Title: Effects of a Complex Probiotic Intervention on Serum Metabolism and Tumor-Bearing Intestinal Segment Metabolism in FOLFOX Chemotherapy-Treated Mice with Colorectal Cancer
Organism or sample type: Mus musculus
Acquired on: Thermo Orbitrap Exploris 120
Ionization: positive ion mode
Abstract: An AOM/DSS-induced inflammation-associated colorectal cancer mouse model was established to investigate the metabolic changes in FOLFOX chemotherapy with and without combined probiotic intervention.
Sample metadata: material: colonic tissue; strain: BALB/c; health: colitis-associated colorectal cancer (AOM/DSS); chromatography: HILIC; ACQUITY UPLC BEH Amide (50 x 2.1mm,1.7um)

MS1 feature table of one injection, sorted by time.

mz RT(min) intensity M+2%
133.043 2.40 1.2e5 -
227.070 2.41 1.6e5 -
160.901 2.41 1.3e5 -
526.314 2.43 9.6e5 -
548.297 2.43 1.9e5 -
460.426 2.43 1.7e5 -
302.218 2.43 1.7e5 -
104.992 2.44 3.9e5 -
224.089 2.44 1.4e5 -
94.065 2.44 1.3e5 -
432.395 2.45 1.3e6 -
130.050 2.45 3.8e5 -
262.979 2.45 1.7e5 -
165.001 2.45 1.4e5 -
278.954 2.45 1.0e5 -
196.952 2.45 1.0e5 -
170.081 2.46 1.7e6 -
227.086 2.46 1.0e6 -
583.324 2.46 9.8e5 -
243.060 2.46 6.2e5 -
434.411 2.46 4.9e5 -
182.081 2.46 4.3e5 -
118.122 2.46 3.3e5 -
436.427 2.46 1.4e5 -
198.123 2.46 1.3e5 -
177.061 2.46 1.1e5 -
114.066 2.47 1.8e6 -
90.091 2.47 1.3e6 -
302.196 2.47 1.0e6 -
314.181 2.47 2.6e5 -
92.070 2.47 1.3e5 -
106.086 2.47 1.2e5 -
203.139 2.49 1.3e6 -
244.154 2.49 1.1e6 -
248.077 2.49 7.9e5 -
102.091 2.49 6.9e5 -
270.058 2.49 5.7e5 -
210.050 2.49 5.0e5 -
103.054 2.49 4.1e5 -
286.035 2.49 4.0e5 -
245.059 2.49 3.8e5 -
264.054 2.49 3.5e5 -
369.112 2.49 3.3e5 -
111.016 2.49 3.2e5 -
226.024 2.49 3.0e5 -
149.060 2.49 2.9e5 -
289.010 2.49 2.5e5 -
256.097 2.49 2.4e5 -
289.103 2.49 2.4e5 -
273.033 2.49 2.0e5 -
144.138 2.49 2.0e5 -
260.054 2.49 2.0e5 -
159.113 2.49 1.9e5 -
167.082 2.49 1.7e5 -
302.010 2.49 1.7e5 -
304.984 2.49 1.6e5 -
132.077 2.49 1.5e5 -
154.134 2.49 1.4e5 -
158.972 2.49 1.4e5 -
185.128 2.49 1.3e5 -
251.051 2.49 1.2e5 -
368.036 2.49 1.2e5 -
216.134 2.49 1.1e5 -
311.207 2.49 1.1e5 -
190.086 2.49 1.1e5 -
89.107 2.50 1.4e6 -
607.322 2.50 3.6e5 -
89.071 2.50 3.6e5 -
156.149 2.50 3.5e5 -
156.113 2.50 1.9e5 -
391.058 2.50 1.9e5 -
131.049 2.50 1.7e5 -
371.124 2.50 1.6e5 -
199.108 2.50 1.4e5 -
113.107 2.50 1.1e5 -
191.081 2.50 1.0e5 -
158.117 2.51 2.1e6 -
408.395 2.51 1.8e6 -
274.212 2.51 4.4e5 -
192.102 2.51 4.1e5 -
192.123 2.51 2.4e5 -
228.026 2.51 2.3e5 -
358.207 2.51 2.1e5 -
134.032 2.51 1.9e5 -
90.038 2.51 1.8e5 -
320.175 2.51 1.5e5 -
207.076 2.51 1.2e5 -
129.138 2.51 1.1e5 -
372.199 2.51 1.1e5 -
200.128 2.51 1.0e5 -
139.061 2.51 1.0e5 -
146.165 2.52 1.6e6 -
219.134 2.52 1.3e6 -
314.207 2.52 5.2e5 -
103.123 2.52 3.9e5 -
302.064 2.52 3.9e5 -
215.139 2.52 3.6e5 -
298.097 2.52 3.1e5 -
126.990 2.52 3.0e5 -
220.108 2.52 2.8e5 -
156.077 2.52 2.6e5 -
335.128 2.52 2.4e5 -
225.207 2.52 2.3e5 -
206.045 2.52 1.7e5 -
270.109 2.52 1.7e5 -
225.123 2.52 1.7e5 -
360.176 2.52 1.6e5 -
244.000 2.52 1.5e5 -
228.196 2.52 1.4e5 -
379.171 2.52 1.3e5 -
211.108 2.52 1.3e5 -
226.180 2.52 1.3e5 -
227.042 2.52 1.2e5 -
420.185 2.52 1.1e5 -
360.192 2.52 1.1e5 -
198.974 2.53 1.7e6 -
384.395 2.53 1.2e6 -
559.324 2.53 1.2e6 -
214.948 2.53 1.1e6 -
294.145 2.53 1.1e6 -
223.107 2.53 9.2e5 -
304.044 2.53 7.9e5 -
255.119 2.53 7.5e5 -
188.070 2.53 7.0e5 -
264.126 2.53 6.5e5 -
349.101 2.53 6.1e5 -
214.092 2.53 5.9e5 -
205.097 2.53 5.3e5 -
337.140 2.53 4.6e5 -
342.169 2.53 4.4e5 -
133.099 2.53 4.1e5 -
288.070 2.53 3.8e5 -
365.078 2.53 3.5e5 -
176.065 2.53 3.4e5 -
254.136 2.53 3.2e5 -
581.306 2.53 3.1e5 -
147.113 2.53 3.0e5 -
345.187 2.53 2.8e5 -
230.070 2.53 2.6e5 -
173.081 2.53 2.6e5 -
286.090 2.53 2.5e5 -
316.127 2.53 2.4e5 -
252.102 2.53 2.4e5 -
398.204 2.53 2.3e5 -
278.027 2.53 2.3e5 -
460.426 2.53 2.2e5 -
326.192 2.53 2.1e5 -
363.090 2.53 2.0e5 -
358.036 2.53 2.0e5 -
271.096 2.53 1.8e5 -
294.005 2.53 1.8e5 -
259.032 2.53 1.8e5 -
236.124 2.53 1.7e5 -
173.128 2.53 1.7e5 -
85.028 2.53 1.6e5 -
248.042 2.53 1.6e5 -
461.151 2.53 1.6e5 -
379.063 2.53 1.5e5 -
241.093 2.53 1.5e5 -
296.053 2.53 1.4e5 -
200.175 2.53 1.3e5 -
297.062 2.53 1.3e5 -
192.040 2.53 1.3e5 -
258.137 2.53 1.2e5 -
227.102 2.53 1.1e5 -
380.018 2.53 1.1e5 -
242.113 2.53 1.1e5 -
205.061 2.54 2.1e6 -
74.071 2.54 1.4e6 -
320.127 2.54 5.4e5 -
275.010 2.54 5.2e5 -
290.196 2.54 5.2e5 -
116.070 2.54 5.0e5 -
230.922 2.54 4.7e5 -
209.092 2.54 4.4e5 -
231.091 2.54 4.1e5 -
266.088 2.54 3.6e5 -
221.095 2.54 3.4e5 -
256.118 2.54 3.2e5 -
258.054 2.54 3.0e5 -
299.926 2.54 2.3e5 -
313.036 2.54 2.0e5 -
115.086 2.54 2.0e5 -
330.056 2.54 1.7e5 -
211.071 2.54 1.6e5 -
346.032 2.54 1.5e5 -
130.122 2.54 1.2e5 -
420.090 2.54 1.1e5 -
183.076 2.54 1.0e5 -
229.154 2.55 9.7e5 -
125.107 2.55 9.5e5 -
127.123 2.55 9.4e5 -
120.102 2.55 9.1e5 -
84.081 2.55 8.1e5 -
85.076 2.55 8.1e5 -
382.379 2.55 6.5e5 -
202.107 2.55 4.1e5 -
203.150 2.55 3.9e5 -
170.129 2.55 3.3e5 -
125.025 2.55 2.1e5 -
